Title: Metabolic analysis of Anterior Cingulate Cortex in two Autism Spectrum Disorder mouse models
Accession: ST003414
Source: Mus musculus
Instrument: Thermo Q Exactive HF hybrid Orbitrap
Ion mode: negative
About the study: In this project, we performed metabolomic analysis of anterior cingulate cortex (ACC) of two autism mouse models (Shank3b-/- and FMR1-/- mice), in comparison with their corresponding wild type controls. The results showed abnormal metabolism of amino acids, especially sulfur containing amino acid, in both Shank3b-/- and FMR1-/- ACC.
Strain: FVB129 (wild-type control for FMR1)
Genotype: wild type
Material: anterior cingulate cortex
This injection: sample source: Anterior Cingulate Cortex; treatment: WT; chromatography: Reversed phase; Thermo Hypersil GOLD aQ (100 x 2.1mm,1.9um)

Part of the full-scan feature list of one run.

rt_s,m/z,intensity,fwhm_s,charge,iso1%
700,115.916,1.6e5,7,-,-
700,224.166,1.4e5,4,-,-
700,299.027,1.3e5,4,-,-
700,240.161,7.2e5,15,-,-
700,115.899,3.0e5,3,-,-
700,287.224,1.5e5,7,-,-
701,115.943,2.8e5,3,-,-
702,115.917,1.6e5,9,-,-
702,155.108,1.5e5,6,-,-
702,323.154,1.4e5,4,-,-
702,116.933,1.1e5,12,-,-
702,199.134,2.0e5,4,-,-
703,370.070,3.1e5,3,2,48
704,115.944,3.1e5,4,-,-
704,116.952,1.9e5,4,-,-
704,405.229,9.9e4,4,-,-
704,593.132,3.0e5,4,1,39
704,241.145,3.4e5,18,1,16
704,463.329,1.8e5,4,1,30
705,234.821,1.6e5,104,-,-
705,305.083,1.1e5,6,-,-
706,377.201,4.5e5,14,1,24
706,116.907,1.6e5,7,-,-
706,329.191,1.5e5,4,-,-
706,115.899,3.0e5,7,-,-
706,160.901,9.2e4,4,-,-
707,160.972,1.0e5,17,-,-
707,355.159,9.6e4,6,-,-
708,339.230,2.7e5,6,-,-
708,251.097,2.5e5,3,-,-
709,115.917,1.4e5,1,-,-
709,445.188,3.5e5,5,1,28
710,129.022,1.0e5,75,-,-
711,318.778,1.2e5,41,-,-
711,314.785,1.6e5,56,-,-
712,116.953,1.5e5,4,-,-
712,160.975,9.8e4,4,-,-
712,201.150,2.4e5,3,-,-
712,115.917,1.1e5,4,-,-
713,227.166,1.2e5,16,-,-
714,330.865,1.0e5,40,-,-
714,215.166,9.4e4,4,-,-
714,351.218,6.7e5,8,1,24
714,367.180,1.1e5,5,-,-
715,220.147,5.3e5,4,-,-
715,393.102,3.4e5,3,1,26
715,116.907,1.5e5,7,-,-
715,255.160,1.0e5,28,-,-
716,195.139,6.2e5,4,1,13
716,239.129,6.0e5,3,1,15
716,213.150,1.9e5,4,-,-
716,249.150,1.4e5,5,-,-
716,115.916,1.5e5,13,-,-
717,373.203,1.2e5,4,-,-
717,271.192,2.7e5,5,-,-
717,333.208,1.5e5,4,-,-
717,315.197,1.3e5,4,-,-
718,316.780,9.4e5,86,-,-
718,223.019,1.8e5,87,-,-
718,260.861,4.7e5,108,1,29
718,131.945,4.4e5,100,-,-
718,115.898,3.7e5,5,1,12
718,309.172,2.1e5,4,-,-
718,196.027,1.6e5,72,-,-
719,128.950,1.7e5,26,-,-
719,410.222,1.1e5,3,-,-
719,506.197,6.8e5,4,1,37
719,420.252,4.7e5,5,1,24
719,229.181,2.1e5,4,-,-
719,299.777,2.0e5,97,-,-
719,259.865,1.7e5,89,-,-
719,349.203,5.5e5,5,1,26
719,317.780,3.4e5,85,-,-
719,242.851,3.2e5,92,-,-
719,115.925,3.0e5,6,-,-
719,101.925,2.1e5,269,-,-
719,226.182,9.7e4,7,-,-
720,132.943,1.4e5,12,-,-
720,286.203,1.2e5,6,-,-
720,241.855,9.3e4,88,-,-
720,116.934,1.1e5,6,-,-
720,203.946,9.6e5,234,-,-
720,187.134,1.8e5,9,-,-
720,231.161,9.2e4,3,-,-
721,270.208,4.1e5,3,1,18
721,115.916,1.6e5,15,-,-
721,343.884,1.3e5,49,-,-
722,116.952,1.9e5,6,-,-
722,116.907,1.7e5,2,-,-
722,160.973,1.1e5,9,-,-
722,377.201,8.1e5,4,1,19
722,115.925,3.0e5,9,-,-
722,116.932,1.9e5,9,-,-
722,258.865,1.6e5,98,-,-
722,279.128,1.5e5,8,-,-
722,211.135,1.3e5,5,-,-
722,287.223,9.2e4,3,-,-
723,217.962,2.7e5,176,-,-
723,327.219,1.4e5,18,-,-
723,376.217,1.4e5,8,-,-
723,115.899,3.7e5,8,-,-
724,230.870,8.5e5,257,-,-
724,218.959,5.0e5,241,1,17
724,283.192,3.1e5,7,-,-
724,111.548,3.0e5,5,-,-
724,245.176,3.0e5,5,-,-
724,599.103,3.0e5,5,1,43
724,162.935,2.2e5,166,-,-
724,446.022,1.8e5,4,3,99
724,385.166,1.7e5,5,-,-
724,771.340,1.6e5,4,-,-
724,375.219,1.2e5,19,-,-
724,259.050,1.2e5,62,-,-
724,487.197,9.9e4,5,-,-
724,429.173,9.4e4,4,-,-
724,585.199,9.2e4,2,-,-
725,201.860,9.4e5,268,-,-
725,243.959,8.0e5,191,-,-
725,100.926,7.4e5,352,-,-
725,555.095,6.7e5,4,1,40
725,499.177,6.1e5,4,1,32
725,585.018,6.0e5,5,1,48
725,325.149,5.5e5,6,-,-
725,611.014,5.2e5,5,1,43
725,498.181,5.2e5,4,-,-
725,111.300,5.0e5,5,-,-
725,265.109,4.6e5,5,1,15
725,198.865,4.2e5,254,-,-
725,562.126,3.6e5,4,1,31
725,421.143,3.6e5,4,1,27
725,554.099,3.1e5,5,-,-
725,510.092,2.9e5,4,-,-
725,202.858,2.5e5,252,-,-
725,598.107,2.4e5,4,-,-
725,779.327,2.1e5,4,1,42
725,231.870,2.1e5,276,-,-
725,586.195,1.8e5,4,-,-
725,569.111,1.7e5,3,-,-
725,587.193,1.7e5,4,1,50
725,542.188,1.6e5,4,-,-
725,543.184,1.5e5,4,-,-
725,157.945,1.4e5,114,-,-
725,165.838,1.4e5,8,-,-
725,111.551,1.3e5,5,-,-
725,613.118,1.2e5,3,-,-
725,144.924,1.1e5,131,-,-
725,456.209,1.0e5,3,-,-
725,611.195,9.8e4,3,-,-
725,239.034,9.7e4,41,-,-
725,497.184,9.7e4,4,-,-
725,443.189,9.2e4,5,-,-
726,202.950,1.6e5,172,-,-
726,173.028,1.5e5,250,-,-
726,163.841,1.0e5,17,-,-
726,612.192,9.5e4,4,-,-
726,457.205,2.7e5,5,-,-
726,132.901,1.7e5,107,-,-
726,137.892,1.4e5,80,-,-
726,610.017,1.3e5,5,-,-
726,228.875,1.0e5,230,-,-
726,245.155,1.0e5,5,-,-
726,368.245,9.4e4,16,-,-
726,297.048,2.7e5,4,-,-
726,326.152,1.0e5,9,-,-
726,102.932,9.5e4,30,-,-
727,289.032,1.4e5,60,-,-
727,249.117,3.6e5,3,-,-
727,116.953,1.7e5,6,-,-
727,344.880,1.6e5,58,-,-
727,331.046,9.8e4,52,-,-
727,160.901,9.7e4,6,-,-
727,349.043,9.6e4,3,-,-
727,141.929,8.6e5,325,-,-
727,241.182,5.2e5,5,1,15
727,199.852,4.5e5,156,-,-
728,214.860,6.2e5,104,-,-
728,278.050,1.4e5,67,-,-
728,303.057,9.6e4,38,-,-
728,285.957,9.5e4,63,-,-
728,218.853,3.4e5,94,-,-
728,543.297,2.6e5,3,1,38
728,197.023,1.8e5,73,-,-
728,160.973,1.1e5,19,-,-
728,279.046,1.0e5,70,-,-
729,115.925,2.6e5,13,-,-
729,332.043,1.2e5,48,-,-
729,235.122,1.0e5,4,-,-
729,309.172,7.8e5,3,1,20
729,334.084,3.8e5,4,-,-
729,333.086,3.4e5,4,-,-
729,331.250,2.7e5,4,1,20
729,239.127,2.6e5,4,-,-
729,308.224,1.5e5,8,-,-
729,335.081,1.0e5,3,-,-
729,223.135,1.3e5,5,-,-
730,287.224,8.3e5,4,1,17
730,254.177,9.8e4,15,-,-
730,215.166,1.9e5,4,-,-
730,350.053,1.1e5,49,-,-
731,353.234,2.5e5,5,1,23
731,259.192,1.3e5,3,-,-
731,274.877,2.4e5,87,-,-
731,283.102,3.6e5,3,1,17
731,238.182,1.1e5,5,-,-
731,309.038,1.1e5,52,-,-
732,308.041,1.7e5,72,-,-
733,224.028,5.6e5,4,1,9
733,351.218,4.5e5,10,1,19
733,240.059,2.8e5,4,-,-
733,115.899,2.9e5,3,-,-
733,241.057,2.2e5,4,-,-
733,209.119,1.4e5,9,-,-
733,225.026,4.1e5,4,-,-
733,459.192,9.2e4,22,-,-
734,211.135,2.6e5,5,-,-
734,169.124,1.9e5,5,-,-
735,115.916,1.4e5,5,-,-
735,349.057,9.4e4,55,-,-
735,227.166,1.2e5,5,-,-
736,377.201,1.4e5,6,-,-
736,225.063,1.2e5,3,-,-
736,228.946,2.6e5,132,-,-
736,229.943,9.3e5,139,-,-
736,231.939,2.2e5,164,-,-
736,116.907,1.5e5,4,-,-
736,323.154,1.0e5,3,-,-
737,307.159,1.8e5,5,-,-
737,297.048,2.6e5,5,-,-
737,205.087,1.1e5,11,-,-
738,155.027,1.2e5,5,-,-
738,445.188,5.6e5,5,1,29
738,246.951,1.0e5,14,-,-
739,201.150,1.7e5,3,-,-
739,1129.768,1.1e5,4,-,-
739,996.504,1.1e5,3,-,-
739,174.025,4.4e5,266,-,-
739,535.386,1.6e5,4,-,-
739,172.957,9.9e4,6,-,-
740,275.058,4.4e5,150,-,-
740,1055.288,2.7e5,4,-,-
740,258.970,2.7e5,45,-,-
740,116.906,2.0e5,8,-,-
740,322.933,9.4e4,19,-,-
740,803.883,2.0e5,5,-,-
740,996.679,1.7e5,4,-,-
740,838.337,1.7e5,3,-,-
740,188.040,1.6e5,91,-,-
740,888.715,1.6e5,7,-,-
740,252.929,1.6e5,33,-,-
740,1058.847,1.4e5,5,-,-
740,992.213,1.3e5,3,-,-
740,323.172,9.6e4,19,-,-
740,841.384,2.8e5,6,-,-
740,938.199,2.8e5,3,-,-
740,993.094,2.7e5,5,-,-
740,993.211,2.2e5,6,-,-
740,175.952,2.1e5,14,-,-
740,801.175,2.0e5,7,-,-
740,1055.225,2.0e5,7,2,147
740,195.027,2.0e5,45,-,-
740,312.255,1.9e5,5,-,-
740,934.592,1.9e5,3,3,193
740,279.128,1.9e5,3,-,-
740,1206.188,1.8e5,5,-,-
740,887.662,1.7e5,2,-,-
740,203.035,1.4e5,47,-,-
740,193.031,1.1e5,40,-,-
741,216.039,7.6e5,18,-,-
741,1051.918,3.7e5,5,-,-
741,376.217,3.2e5,4,-,-
741,1051.542,3.1e5,4,-,-
741,937.976,3.0e5,3,3,96
741,1206.329,2.7e5,6,-,-
741,1122.312,2.5e5,3,-,-
741,1125.841,2.3e5,6,-,-
741,379.216,2.2e5,8,-,-
741,993.033,2.2e5,4,-,-
741,1048.172,1.8e5,6,-,-
741,1048.484,1.6e5,7,-,-
741,891.763,1.6e5,5,-,-
741,1202.189,1.5e5,5,-,-
741,841.583,1.5e5,6,-,-
741,989.041,1.4e5,6,-,-
741,801.414,1.3e5,6,-,-
741,215.043,1.0e5,12,-,-
741,465.125,9.4e4,10,-,-
741,938.088,4.2e5,6,-,-
741,989.864,3.9e5,6,-,-
741,882.723,3.9e5,5,-,-
741,1051.856,3.6e5,5,-,-
741,993.271,3.4e5,6,-,-
741,931.653,3.3e5,4,-,-
741,1055.350,3.0e5,4,-,-
741,1055.602,2.7e5,6,-,-
741,931.766,2.7e5,5,-,-
741,938.033,2.6e5,6,-,-
741,1048.234,2.6e5,2,-,-
741,1202.409,2.6e5,4,-,-
741,931.931,2.6e5,5,-,-
741,1048.297,2.6e5,6,-,-
741,841.535,2.4e5,3,-,-
741,882.881,2.3e5,5,-,-
741,1206.401,2.3e5,7,-,-
741,844.029,2.3e5,6,-,-
741,1118.183,2.2e5,3,-,-
741,1118.387,2.1e5,3,-,-
741,993.565,2.1e5,6,-,-
741,888.821,2.1e5,6,-,-
741,1294.745,2.1e5,5,-,-
741,882.459,2.1e5,3,-,-
741,1202.263,2.0e5,8,-,-
741,801.269,2.0e5,7,-,-
741,1125.705,1.9e5,6,3,125
741,266.018,1.9e5,8,-,-
741,1048.424,1.8e5,6,-,-
741,1121.845,1.7e5,6,3,142
741,801.032,1.7e5,2,-,-
741,1294.823,1.6e5,2,-,-
741,933.870,1.5e5,4,-,-
741,1298.969,1.5e5,5,-,-
741,1299.206,1.3e5,3,-,-
741,885.980,1.3e5,4,-,-
741,220.036,1.3e5,12,-,-
741,278.925,1.2e5,63,-,-
741,990.390,1.2e5,5,-,-
742,990.039,4.6e5,5,-,-
742,934.814,4.2e5,3,-,-
742,993.388,3.9e5,3,-,-
742,885.772,3.8e5,3,-,-
742,421.119,3.3e5,6,-,-
742,841.282,3.2e5,5,-,-
742,1052.106,3.2e5,3,-,-
742,885.824,3.1e5,6,-,-
742,801.126,3.1e5,5,-,-
742,885.719,3.0e5,6,-,-
742,885.456,2.9e5,5,-,-
742,937.866,2.8e5,6,1,43
742,1206.258,2.5e5,4,-,-
742,888.504,2.5e5,7,-,-
742,1202.333,2.5e5,2,-,-
742,941.194,2.4e5,3,-,-
742,1052.169,2.4e5,5,-,-
742,310.240,2.3e5,11,-,-
742,988.805,2.3e5,4,-,-
742,891.606,2.0e5,3,-,-
742,1202.049,2.0e5,6,-,-
742,1125.639,1.9e5,7,3,116
742,267.014,1.9e5,7,-,-
742,937.810,1.9e5,6,3,178
742,934.648,1.8e5,6,3,260
742,990.217,1.7e5,8,-,-
742,310.025,1.6e5,8,-,-
742,1050.792,1.5e5,6,-,-
742,882.827,1.4e5,3,-,-
742,992.270,1.4e5,4,-,-
742,245.067,1.2e5,10,-,-
742,934.148,9.5e4,3,-,-
742,885.667,6.3e5,3,-,-
742,213.150,5.1e5,5,-,-
742,217.004,4.9e5,12,-,-
742,885.614,4.8e5,3,-,-
742,989.980,4.7e5,4,-,-
742,1125.773,4.2e5,5,-,-
742,885.562,4.0e5,4,-,-
742,844.129,3.8e5,3,-,-
742,1125.908,3.7e5,4,-,-
742,888.611,3.7e5,5,-,-
742,1055.413,3.6e5,3,-,-
742,844.280,3.0e5,4,-,-
742,935.148,3.0e5,4,-,-
742,1121.912,2.9e5,6,-,-
742,1051.730,2.9e5,5,-,-
742,1202.121,2.8e5,3,-,-
742,1122.245,2.7e5,5,-,-
742,798.512,2.6e5,4,-,-
742,838.486,2.6e5,4,-,-
742,986.632,2.3e5,5,-,-
742,989.747,2.3e5,4,-,-
742,801.222,2.3e5,5,-,-
742,838.387,2.3e5,5,-,-
742,931.987,2.2e5,3,-,-
742,882.513,2.1e5,7,-,-
742,841.183,2.1e5,6,-,-
742,986.395,2.1e5,3,-,-
742,844.179,2.1e5,6,-,-
742,996.441,2.0e5,4,-,-
742,1121.777,2.0e5,3,3,208
742,804.029,2.0e5,2,-,-
742,992.331,1.9e5,5,-,-
742,935.258,1.8e5,4,-,-
742,132.013,1.8e5,18,-,-
742,801.317,1.7e5,6,-,-
742,841.432,1.6e5,8,-,-
742,311.021,1.3e5,8,-,-
742,1054.290,1.2e5,3,-,-
742,410.165,1.2e5,3,-,-
742,221.032,1.2e5,8,-,-
742,764.711,1.1e5,5,-,-
742,130.929,1.0e5,13,-,-
742,192.035,1.0e5,135,-,-
